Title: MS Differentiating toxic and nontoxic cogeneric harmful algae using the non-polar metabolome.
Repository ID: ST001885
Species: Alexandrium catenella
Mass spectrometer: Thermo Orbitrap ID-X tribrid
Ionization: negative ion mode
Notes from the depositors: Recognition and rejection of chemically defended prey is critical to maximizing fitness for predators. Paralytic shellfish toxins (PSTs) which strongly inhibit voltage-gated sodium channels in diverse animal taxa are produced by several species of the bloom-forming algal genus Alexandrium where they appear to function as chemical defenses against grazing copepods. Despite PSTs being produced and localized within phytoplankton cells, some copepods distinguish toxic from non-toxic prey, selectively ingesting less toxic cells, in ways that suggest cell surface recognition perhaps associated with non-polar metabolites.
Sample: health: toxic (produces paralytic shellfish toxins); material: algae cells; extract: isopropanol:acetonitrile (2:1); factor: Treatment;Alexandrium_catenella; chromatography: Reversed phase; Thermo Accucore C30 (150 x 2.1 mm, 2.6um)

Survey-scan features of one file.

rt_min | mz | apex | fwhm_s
2.44 | 1297.623 | 2.0e5 | 4
2.44 | 869.575 | 1.7e5 | 4
2.44 | 981.177 | 1.3e5 | 2
2.44 | 974.521 | 1.2e5 | 3
2.44 | 1582.104 | 1.2e5 | 2
2.44 | 748.486 | 1.0e5 | 3
2.44 | 665.355 | 1.0e5 | 4
2.44 | 937.607 | 8.6e4 | 5
2.44 | 641.427 | 8.1e4 | 3
2.44 | 853.544 | 7.1e4 | 7
2.45 | 811.489 | 4.2e5 | 4
2.45 | 1021.570 | 4.2e5 | 5
2.45 | 746.470 | 2.4e5 | 4
2.45 | 811.505 | 2.1e5 | 3
2.45 | 908.575 | 1.8e5 | 23
2.45 | 381.280 | 1.5e5 | 3
2.45 | 475.358 | 1.3e5 | 3
2.45 | 621.377 | 1.3e5 | 3
2.45 | 1095.155 | 1.2e5 | 3
2.45 | 698.417 | 1.1e5 | 3
2.45 | 666.368 | 9.6e4 | 3
2.46 | 710.425 | 2.7e5 | 3
2.46 | 972.583 | 2.1e5 | 3
2.46 | 755.381 | 1.8e5 | 3
2.46 | 1071.549 | 1.8e5 | 2
2.46 | 868.522 | 1.8e5 | 3
2.46 | 323.013 | 1.5e5 | 8
2.46 | 405.017 | 1.4e5 | 17
2.46 | 402.271 | 1.4e5 | 9
2.46 | 291.008 | 1.4e5 | 9
2.46 | 862.569 | 1.3e5 | 9
2.46 | 858.401 | 1.3e5 | 3
2.46 | 827.517 | 1.2e5 | 4
2.46 | 975.582 | 1.1e5 | 5
2.46 | 419.032 | 1.1e5 | 8
2.46 | 280.984 | 1.0e5 | 4
2.46 | 889.452 | 9.3e4 | 9
2.46 | 486.193 | 8.5e4 | 7
2.46 | 435.007 | 8.4e4 | 8
2.46 | 413.005 | 8.1e4 | 3
2.46 | 176.998 | 7.7e4 | 7
2.46 | 878.502 | 7.6e4 | 6
2.46 | 693.036 | 7.4e4 | 3
2.47 | 825.443 | 3.8e5 | 3
2.47 | 441.203 | 1.6e5 | 3
2.47 | 695.453 | 1.1e5 | 3
2.47 | 909.611 | 1.1e5 | 4
2.47 | 449.270 | 1.0e5 | 3
2.47 | 867.559 | 9.6e4 | 11
2.47 | 653.427 | 9.5e4 | 3
2.47 | 440.998 | 8.8e4 | 11
2.47 | 209.004 | 8.2e4 | 8
2.47 | 467.014 | 7.1e4 | 5
2.47 | 368.999 | 7.1e4 | 12
2.48 | 929.360 | 2.8e5 | 3
2.48 | 405.268 | 2.2e5 | 4
2.48 | 665.406 | 1.9e5 | 5
2.48 | 970.626 | 1.4e5 | 4
2.48 | 295.001 | 7.3e4 | 7
2.49 | 905.579 | 2.9e5 | 3
2.49 | 930.574 | 2.6e5 | 4
2.49 | 701.402 | 2.4e5 | 4
2.49 | 1665.958 | 1.4e5 | 53
2.49 | 396.218 | 1.2e5 | 2
2.49 | 613.395 | 1.1e5 | 8
2.49 | 683.416 | 1.0e5 | 6
2.49 | 158.978 | 8.9e4 | 7
2.49 | 268.986 | 8.4e4 | 5
2.49 | 587.013 | 8.2e4 | 6
2.49 | 337.029 | 8.1e4 | 15
2.49 | 755.470 | 7.9e4 | 3
2.49 | 401.005 | 7.5e4 | 11
2.50 | 842.423 | 3.0e5 | 4
2.50 | 299.099 | 2.9e5 | 11
2.50 | 485.349 | 1.9e5 | 3
2.50 | 757.420 | 1.9e5 | 5
2.50 | 808.478 | 1.5e5 | 4
2.50 | 1135.570 | 1.4e5 | 3
2.50 | 383.014 | 7.1e4 | 5
2.50 | 742.444 | 2.6e5 | 3
2.50 | 595.421 | 2.3e5 | 4
2.50 | 657.354 | 1.8e5 | 4
2.50 | 513.381 | 1.6e5 | 3
2.50 | 789.493 | 1.2e5 | 3
2.50 | 308.998 | 1.2e5 | 14
2.50 | 487.020 | 1.2e5 | 19
2.50 | 358.994 | 1.0e5 | 11
2.50 | 659.391 | 1.0e5 | 6
2.50 | 273.017 | 1.0e5 | 9
2.50 | 657.376 | 9.8e4 | 4
2.50 | 226.995 | 9.8e4 | 9
2.50 | 1300.642 | 9.7e4 | 2
2.50 | 683.391 | 9.3e4 | 4
2.50 | 194.989 | 9.3e4 | 7
2.50 | 204.989 | 8.9e4 | 11
2.50 | 300.992 | 8.7e4 | 8
2.50 | 505.011 | 8.7e4 | 20
2.50 | 451.039 | 8.0e4 | 11
2.50 | 332.998 | 7.9e4 | 7
2.50 | 841.580 | 7.9e4 | 6
2.50 | 465.018 | 7.8e4 | 13
2.50 | 715.039 | 7.3e4 | 7
2.51 | 1365.976 | 1.8e5 | 20
2.51 | 259.002 | 1.3e5 | 9
2.51 | 744.454 | 1.3e5 | 4
2.51 | 856.437 | 1.2e5 | 4
2.51 | 524.278 | 9.2e4 | 3
2.51 | 483.009 | 8.1e4 | 14
2.51 | 305.023 | 7.5e4 | 10
2.51 | 244.986 | 7.1e4 | 7
2.52 | 815.508 | 1.9e5 | 3
2.52 | 327.290 | 1.5e5 | 4
2.52 | 537.323 | 1.4e5 | 5
2.52 | 995.192 | 1.0e5 | 3
2.52 | 311.259 | 8.8e4 | 6
2.52 | 854.478 | 7.9e4 | 4
2.52 | 242.987 | 7.2e4 | 5
2.52 | 583.038 | 7.1e4 | 14
2.53 | 865.509 | 3.2e5 | 4
2.53 | 709.393 | 2.9e5 | 4
2.53 | 1109.170 | 1.4e5 | 3
2.53 | 586.312 | 1.3e5 | 3
2.53 | 481.427 | 1.3e5 | 8
2.53 | 683.369 | 1.2e5 | 4
2.53 | 876.489 | 1.1e5 | 2
2.53 | 847.594 | 1.1e5 | 4
2.53 | 455.014 | 9.1e4 | 13
2.53 | 283.001 | 8.4e4 | 9
2.54 | 772.454 | 3.7e5 | 4
2.54 | 841.532 | 3.5e5 | 3
2.54 | 877.588 | 1.9e5 | 4
2.54 | 1137.586 | 1.3e5 | 3
2.54 | 874.569 | 1.3e5 | 3
2.54 | 840.442 | 1.3e5 | 3
2.54 | 635.304 | 8.3e4 | 3
2.55 | 655.442 | 3.5e5 | 3
2.55 | 521.328 | 2.3e5 | 4
2.55 | 855.596 | 2.0e5 | 3
2.55 | 971.502 | 1.3e5 | 4
2.56 | 499.365 | 3.8e5 | 3
2.56 | 351.008 | 8.3e4 | 11
2.56 | 525.381 | 7.1e4 | 4
2.56 | 350.988 | 7.1e4 | 9
2.57 | 703.443 | 1.6e5 | 6
2.57 | 961.518 | 1.6e5 | 3
2.57 | 895.550 | 1.4e5 | 2
2.57 | 681.458 | 1.3e5 | 7
2.57 | 327.254 | 1.1e5 | 4
2.57 | 675.424 | 1.1e5 | 4
2.57 | 485.433 | 9.8e4 | 4
2.57 | 643.406 | 9.8e4 | 4
2.57 | 666.495 | 9.8e4 | 4
2.57 | 1970.024 | 9.1e4 | 3
2.58 | 836.590 | 3.3e5 | 3
2.58 | 772.558 | 1.8e5 | 3
2.58 | 173.436 | 1.8e5 | 2
2.58 | 941.556 | 1.3e5 | 3
2.58 | 709.432 | 1.2e5 | 6
2.58 | 1010.567 | 9.9e4 | 3
2.58 | 837.456 | 8.5e4 | 2
2.58 | 898.553 | 8.4e4 | 3
2.58 | 795.436 | 8.0e4 | 4
2.58 | 1000.517 | 7.3e4 | 4
2.59 | 990.507 | 3.9e5 | 3
2.59 | 783.457 | 2.8e5 | 3
2.59 | 1091.578 | 1.9e5 | 2
2.59 | 574.414 | 1.9e5 | 3
2.59 | 889.583 | 1.5e5 | 2
2.59 | 839.564 | 1.4e5 | 6
2.59 | 641.380 | 1.2e5 | 5
2.59 | 1045.588 | 1.1e5 | 3
2.59 | 1044.514 | 1.1e5 | 3
2.59 | 761.467 | 1.1e5 | 3
2.59 | 882.559 | 9.4e4 | 4
2.59 | 655.396 | 8.5e4 | 7
2.59 | 673.417 | 7.8e4 | 2
2.59 | 881.574 | 7.5e4 | 9
2.59 | 828.548 | 7.4e4 | 4
2.59 | 705.458 | 7.2e4 | 8
2.60 | 872.538 | 3.7e5 | 3
2.60 | 881.510 | 2.4e5 | 10
2.60 | 767.450 | 1.8e5 | 3
2.60 | 685.407 | 1.5e5 | 5
2.60 | 1265.983 | 1.2e5 | 14
2.60 | 829.532 | 1.2e5 | 3
2.60 | 853.580 | 1.1e5 | 5
2.60 | 495.370 | 1.1e5 | 4
2.60 | 1325.655 | 1.0e5 | 4
2.60 | 982.218 | 9.9e4 | 3
2.60 | 505.337 | 9.3e4 | 7
2.60 | 964.928 | 9.1e4 | 3
2.60 | 701.427 | 8.8e4 | 3
2.60 | 425.400 | 8.1e4 | 3
2.60 | 754.548 | 7.6e4 | 3
2.60 | 403.001 | 7.1e4 | 10
2.61 | 475.328 | 3.6e5 | 4
2.61 | 999.513 | 1.2e5 | 3
2.61 | 1566.967 | 7.9e4 | 13
2.62 | 837.537 | 4.1e5 | 4
2.62 | 679.383 | 4.0e5 | 4
2.62 | 459.363 | 3.4e5 | 4
2.62 | 423.384 | 2.1e5 | 3
2.62 | 477.344 | 1.9e5 | 4
2.62 | 453.395 | 1.2e5 | 3
2.62 | 871.486 | 8.6e4 | 3
2.62 | 375.315 | 4.2e5 | 3
2.62 | 1162.919 | 2.2e5 | 9
2.62 | 1009.208 | 1.7e5 | 3
2.62 | 870.595 | 1.6e5 | 3
2.62 | 929.520 | 1.2e5 | 2
2.62 | 453.331 | 1.2e5 | 3
2.62 | 767.511 | 1.1e5 | 5
2.62 | 1123.186 | 9.4e4 | 2
2.62 | 573.355 | 8.6e4 | 2
2.62 | 823.483 | 7.3e4 | 2
2.63 | 705.398 | 2.4e5 | 3
2.63 | 1859.044 | 2.0e5 | 6
2.63 | 499.322 | 1.2e5 | 4
2.63 | 879.493 | 1.2e5 | 4
2.63 | 668.482 | 8.6e4 | 5
2.64 | 664.479 | 1.8e5 | 4
2.64 | 685.490 | 8.7e4 | 8
2.64 | 1001.529 | 8.3e4 | 6
2.64 | 619.345 | 8.2e4 | 3
2.64 | 853.478 | 7.9e4 | 6
2.64 | 729.178 | 7.1e4 | 4
2.65 | 992.522 | 3.5e5 | 2
2.65 | 882.513 | 1.2e5 | 6
2.65 | 1974.055 | 1.2e5 | 5
2.65 | 600.430 | 1.2e5 | 4
2.65 | 447.333 | 1.1e5 | 3
2.65 | 597.391 | 1.0e5 | 6
2.65 | 959.005 | 7.2e4 | 4
2.66 | 930.516 | 2.1e5 | 3
2.66 | 667.479 | 1.8e5 | 5
2.66 | 255.233 | 1.2e5 | 6
2.66 | 755.475 | 7.7e4 | 3
2.67 | 966.917 | 1.2e5 | 4
2.67 | 984.261 | 1.2e5 | 4
2.67 | 1327.670 | 7.7e4 | 5
2.68 | 735.449 | 1.3e5 | 7
2.69 | 465.305 | 3.7e5 | 3
2.69 | 902.549 | 1.7e5 | 3
2.69 | 170.833 | 1.5e5 | 4
2.69 | 721.420 | 1.4e5 | 4
2.69 | 168.836 | 1.3e5 | 3
2.69 | 172.830 | 1.2e5 | 2
2.69 | 508.734 | 1.2e5 | 3
2.69 | 770.542 | 1.2e5 | 4
2.69 | 231.932 | 1.2e5 | 5
2.69 | 867.493 | 1.1e5 | 4
2.69 | 683.474 | 8.8e4 | 9
2.69 | 585.400 | 8.7e4 | 3
2.69 | 458.422 | 7.5e4 | 3
2.69 | 280.985 | 7.4e4 | 4
2.69 | 998.540 | 7.3e4 | 6
2.70 | 838.605 | 3.0e5 | 3
2.70 | 1017.471 | 2.5e5 | 3
2.70 | 792.527 | 1.9e5 | 3
2.70 | 1046.529 | 1.4e5 | 2
2.70 | 920.611 | 1.4e5 | 4
2.71 | 827.424 | 1.5e5 | 4
2.71 | 1975.058 | 1.0e5 | 6
2.71 | 469.030 | 9.8e4 | 3
2.71 | 537.018 | 7.3e4 | 3
2.71 | 281.249 | 7.2e4 | 4
2.72 | 836.532 | 3.0e5 | 3
2.72 | 431.299 | 2.7e5 | 3
2.72 | 669.458 | 1.8e5 | 3
2.72 | 1212.917 | 1.5e5 | 15
2.72 | 774.574 | 1.5e5 | 2
2.72 | 670.461 | 1.3e5 | 2
2.72 | 736.405 | 1.2e5 | 3
2.72 | 676.464 | 1.1e5 | 3
2.72 | 837.548 | 1.1e5 | 4
2.73 | 836.508 | 4.0e5 | 3
2.73 | 809.449 | 3.1e5 | 4
2.73 | 1303.670 | 3.1e5 | 3
2.73 | 623.393 | 3.0e5 | 3
2.73 | 922.569 | 3.0e5 | 3
2.73 | 457.298 | 2.7e5 | 3
2.73 | 858.574 | 2.6e5 | 4
2.73 | 909.651 | 2.6e5 | 2
2.73 | 522.381 | 2.5e5 | 2
2.73 | 1295.822 | 2.2e5 | 2
2.73 | 481.354 | 2.2e5 | 3
2.73 | 477.326 | 1.7e5 | 3
2.73 | 769.466 | 1.6e5 | 3
2.73 | 503.390 | 1.6e5 | 3
2.73 | 1165.617 | 1.5e5 | 3
2.73 | 839.520 | 1.5e5 | 2
2.73 | 734.413 | 1.3e5 | 3
2.73 | 456.302 | 1.3e5 | 3
2.73 | 999.532 | 1.3e5 | 5
2.73 | 508.365 | 1.1e5 | 13
2.73 | 581.369 | 1.0e5 | 3
2.73 | 823.534 | 8.6e4 | 2
2.73 | 681.458 | 8.3e4 | 2
2.73 | 936.606 | 7.4e4 | 4
2.73 | 774.516 | 7.2e4 | 2
2.73 | 683.427 | 4.3e5 | 6
2.73 | 780.522 | 3.6e5 | 2
2.73 | 908.647 | 2.6e5 | 3
2.73 | 1741.999 | 2.3e5 | 4
2.73 | 668.511 | 1.9e5 | 4
2.73 | 156.981 | 1.8e5 | 3
2.73 | 732.434 | 1.8e5 | 3
2.73 | 870.453 | 1.7e5 | 2
2.73 | 637.385 | 1.6e5 | 4
2.73 | 551.469 | 1.3e5 | 3
2.73 | 624.456 | 1.0e5 | 7
2.73 | 869.506 | 1.0e5 | 6
2.73 | 731.474 | 8.8e4 | 4
2.73 | 391.001 | 7.6e4 | 3
2.74 | 443.368 | 2.7e5 | 4
2.74 | 1023.224 | 2.6e5 | 3
2.74 | 738.457 | 2.5e5 | 3
2.74 | 293.176 | 1.9e5 | 6
2.74 | 745.512 | 1.3e5 | 3
2.74 | 757.466 | 1.3e5 | 2
2.74 | 989.548 | 1.1e5 | 2
2.74 | 821.553 | 1.0e5 | 3
2.74 | 174.956 | 7.7e4 | 3
2.74 | 451.038 | 7.2e4 | 4
2.75 | 507.222 | 2.1e5 | 3
2.75 | 697.407 | 1.7e5 | 7
2.76 | 1173.762 | 3.3e5 | 4
2.76 | 1531.924 | 3.2e5 | 2
2.76 | 1723.014 | 1.4e5 | 4
2.76 | 786.455 | 1.4e5 | 5
2.76 | 1568.906 | 9.6e4 | 4
2.77 | 804.925 | 3.1e5 | 4
2.77 | 818.083 | 2.7e5 | 4
2.77 | 955.539 | 1.8e5 | 2
2.77 | 509.277 | 1.7e5 | 4
2.77 | 824.312 | 1.5e5 | 4
2.77 | 798.914 | 1.4e5 | 4
2.77 | 805.916 | 1.4e5 | 4
2.77 | 202.993 | 1.4e5 | 4
2.77 | 819.098 | 1.4e5 | 4
2.77 | 955.528 | 9.5e4 | 5
2.77 | 825.339 | 7.4e4 | 3
2.78 | 765.448 | 3.3e5 | 3
2.78 | 991.520 | 1.0e5 | 4
2.78 | 908.481 | 7.8e4 | 5
2.79 | 173.436 | 3.3e5 | 6
2.79 | 1531.927 | 3.0e5 | 2
2.79 | 857.506 | 2.6e5 | 3
2.79 | 923.447 | 2.1e5 | 4
2.79 | 1533.931 | 2.0e5 | 3
2.79 | 273.187 | 1.5e5 | 3
2.79 | 1628.062 | 1.3e5 | 4
2.79 | 698.521 | 1.0e5 | 4
2.79 | 385.010 | 8.9e4 | 6
2.79 | 1262.915 | 7.3e4 | 9
2.80 | 866.470 | 2.4e5 | 4
2.80 | 623.452 | 2.1e5 | 7
2.80 | 1069.536 | 1.8e5 | 6
2.80 | 859.577 | 1.6e5 | 8
2.81 | 666.495 | 2.6e5 | 3
2.81 | 1000.674 | 2.4e5 | 3
2.81 | 839.458 | 2.1e5 | 4
2.81 | 457.402 | 1.9e5 | 4
2.81 | 1645.918 | 1.3e5 | 5
2.82 | 541.412 | 1.9e5 | 4
2.83 | 715.418 | 1.9e5 | 2
2.83 | 916.603 | 1.2e5 | 3
2.83 | 683.474 | 1.1e5 | 4
2.84 | 801.480 | 4.3e5 | 3
2.84 | 744.527 | 2.6e5 | 3
2.84 | 645.422 | 2.6e5 | 3
2.84 | 1161.590 | 1.9e5 | 4
2.84 | 1269.769 | 1.8e5 | 2
2.84 | 904.580 | 1.8e5 | 3
2.84 | 523.474 | 8.6e4 | 2
2.85 | 830.470 | 2.7e5 | 6
2.85 | 1822.117 | 1.7e5 | 2
2.86 | 861.483 | 2.4e5 | 5
2.86 | 586.383 | 1.8e5 | 4
2.86 | 767.463 | 1.5e5 | 3
2.86 | 910.663 | 1.2e5 | 6
2.86 | 189.100 | 7.6e4 | 3
2.87 | 1581.961 | 4.2e5 | 3
2.87 | 996.537 | 2.7e5 | 3
2.87 | 594.550 | 2.0e5 | 3
2.87 | 805.448 | 1.9e5 | 7
2.87 | 598.406 | 9.1e4 | 5
2.88 | 459.327 | 3.5e5 | 6
2.88 | 911.499 | 3.4e5 | 4
2.88 | 680.510 | 3.1e5 | 2
2.88 | 1726.036 | 2.9e5 | 5
2.88 | 804.455 | 2.6e5 | 5
2.88 | 1227.969 | 1.4e5 | 4
2.88 | 763.479 | 1.1e5 | 8
2.89 | 723.436 | 3.2e5 | 3
2.89 | 1225.960 | 2.6e5 | 4
2.89 | 957.543 | 1.9e5 | 6
2.89 | 690.371 | 1.9e5 | 5
2.89 | 1850.986 | 1.2e5 | 6
2.89 | 519.027 | 1.0e5 | 13
